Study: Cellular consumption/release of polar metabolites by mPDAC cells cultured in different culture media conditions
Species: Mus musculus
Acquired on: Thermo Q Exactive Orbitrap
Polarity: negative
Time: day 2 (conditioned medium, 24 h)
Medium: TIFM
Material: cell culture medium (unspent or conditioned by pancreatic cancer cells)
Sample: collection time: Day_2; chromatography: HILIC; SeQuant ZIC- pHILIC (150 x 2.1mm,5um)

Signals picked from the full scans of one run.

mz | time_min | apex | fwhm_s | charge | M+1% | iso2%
94.985 | 0.17 | 3.0e4 | 10 | - | - | -
423.926 | 0.19 | 2.7e4 | 10 | - | - | -
76.971 | 0.21 | 1.0e5 | 5 | - | - | -
136.045 | 0.29 | 4.1e4 | 18 | - | - | -
115.004 | 0.32 | 3.6e4 | 28 | - | - | -
76.971 | 0.34 | 1.2e5 | 38 | - | - | -
159.488 | 0.34 | 3.0e4 | 17 | - | - | -
94.978 | 0.36 | 2.7e4 | 19 | - | - | -
637.947 | 0.44 | 2.6e4 | 13 | - | - | -
105.990 | 0.48 | 3.4e4 | 5 | - | - | -
124.008 | 0.54 | 9.4e4 | 19 | - | - | -
141.925 | 0.54 | 4.0e4 | 23 | - | - | -
127.012 | 0.54 | 3.0e4 | 12 | - | - | -
159.493 | 0.56 | 2.4e4 | 11 | - | - | -
159.485 | 0.60 | 2.9e4 | 6 | - | - | -
94.985 | 0.62 | 3.0e4 | 21 | - | - | -
423.922 | 0.62 | 2.8e4 | 9 | - | - | -
637.939 | 0.66 | 2.4e4 | 10 | - | - | -
96.978 | 0.68 | 1.3e5 | 16 | - | - | -
94.978 | 0.68 | 3.7e4 | 16 | - | - | -
540.835 | 0.68 | 2.0e4 | 90 | - | - | -
141.925 | 0.72 | 3.7e4 | 13 | - | - | -
115.005 | 0.80 | 3.7e4 | 34 | - | - | -
159.489 | 0.82 | 3.1e4 | 32 | - | - | -
865.168 | 0.90 | 2.0e4 | 13 | - | - | -
94.978 | 0.92 | 3.3e4 | 23 | - | - | -
159.485 | 0.92 | 2.8e4 | 17 | - | - | -
753.664 | 0.92 | 2.0e4 | 34 | - | - | -
76.971 | 0.94 | 1.0e5 | 16 | - | - | -
122.969 | 0.96 | 5.2e4 | 91 | - | - | -
637.932 | 1.00 | 2.4e4 | 13 | - | - | -
96.978 | 1.02 | 1.2e5 | 39 | - | - | -
423.959 | 1.04 | 3.0e4 | 4 | - | - | -
105.937 | 1.15 | 3.6e4 | 81 | - | - | -
423.931 | 1.21 | 2.7e4 | 12 | - | - | -
94.978 | 1.25 | 3.2e4 | 21 | - | - | -
115.005 | 1.27 | 3.1e4 | 17 | - | - | -
252.886 | 1.29 | 5.9e4 | 94 | - | - | -
162.962 | 1.33 | 2.6e4 | 29 | - | - | -
77.015 | 1.37 | 7.1e4 | 32 | - | - | -
115.922 | 1.37 | 2.6e4 | 38 | - | - | -
411.093 | 1.41 | 4.6e4 | 74 | - | - | -
107.935 | 1.43 | 2.2e4 | 27 | - | - | -
137.942 | 1.47 | 2.6e4 | 13 | - | - | -
76.971 | 1.49 | 1.1e5 | 12 | - | - | -
637.949 | 1.55 | 2.5e4 | 12 | - | - | -
334.947 | 1.55 | 2.0e4 | 6 | - | - | -
104.004 | 1.59 | 2.5e4 | 25 | - | - | -
76.971 | 1.61 | 1.0e5 | 7 | - | - | -
184.970 | 1.61 | 3.0e4 | 15 | - | - | -
201.115 | 1.63 | 2.0e4 | 15 | - | - | -
499.153 | 1.65 | 2.0e4 | 66 | - | - | -
94.978 | 1.67 | 3.3e4 | 27 | - | - | -
208.936 | 1.71 | 5.2e4 | 11 | - | - | -
210.933 | 1.71 | 2.0e4 | 12 | - | - | -
142.918 | 1.73 | 3.0e4 | 8 | - | - | -
143.073 | 1.73 | 1.9e4 | 13 | - | - | -
828.681 | 1.77 | 3.9e4 | 7 | - | - | -
423.967 | 1.77 | 3.6e4 | 7 | - | - | -
91.023 | 1.77 | 3.3e4 | 7 | - | - | -
889.738 | 1.79 | 4.4e4 | 5 | - | - | -
878.689 | 1.81 | 1.7e5 | 23 | - | - | -
124.008 | 1.81 | 1.1e5 | 20 | - | - | -
809.693 | 1.81 | 8.0e4 | 7 | - | - | -
479.290 | 1.81 | 7.3e4 | 5 | - | - | -
807.676 | 1.81 | 6.7e4 | 7 | - | - | -
133.993 | 1.81 | 4.2e4 | 5 | - | - | -
906.711 | 1.83 | 1.3e5 | 8 | - | - | -
811.708 | 1.83 | 1.0e5 | 11 | - | - | -
423.928 | 1.83 | 1.0e5 | 4 | - | - | -
824.648 | 1.83 | 8.7e4 | 11 | - | - | -
854.661 | 1.83 | 6.0e4 | 6 | - | - | -
797.637 | 1.85 | 1.6e5 | 21 | - | - | -
752.645 | 1.85 | 1.5e5 | 17 | - | - | -
316.184 | 1.85 | 1.1e5 | 6 | - | - | -
904.695 | 1.85 | 1.0e5 | 9 | 1 | 69 | -
211.099 | 1.85 | 7.4e4 | 6 | - | - | -
146.692 | 1.85 | 5.3e4 | 6 | - | - | -
787.662 | 1.87 | 1.9e5 | 15 | - | - | -
796.627 | 1.87 | 1.4e5 | 19 | - | - | -
206.216 | 1.87 | 8.5e4 | 7 | - | - | -
282.101 | 1.87 | 6.1e4 | 5 | - | - | -
395.248 | 1.89 | 2.0e5 | 12 | 2 | 48 | -
881.678 | 1.89 | 1.9e5 | 19 | - | - | -
875.669 | 1.89 | 1.7e5 | 18 | - | - | -
385.319 | 1.89 | 1.6e5 | 13 | - | - | -
785.646 | 1.89 | 1.5e5 | 14 | - | - | -
210.349 | 1.89 | 1.4e5 | 14 | - | - | -
367.235 | 1.89 | 1.3e5 | 7 | - | - | -
294.404 | 1.89 | 1.1e5 | 12 | - | - | -
341.198 | 1.89 | 1.0e5 | 7 | - | - | -
237.873 | 1.89 | 1.0e5 | 20 | - | - | -
256.743 | 1.89 | 9.5e4 | 23 | - | - | -
321.213 | 1.89 | 8.6e4 | 8 | - | - | -
152.924 | 1.89 | 8.0e4 | 21 | - | - | -
109.239 | 1.89 | 7.4e4 | 20 | - | - | -
141.925 | 1.89 | 6.4e4 | 13 | - | - | -
353.219 | 1.91 | 2.1e5 | 13 | - | - | -
712.586 | 1.91 | 1.8e5 | 13 | - | - | -
337.208 | 1.91 | 1.6e5 | 14 | - | - | -
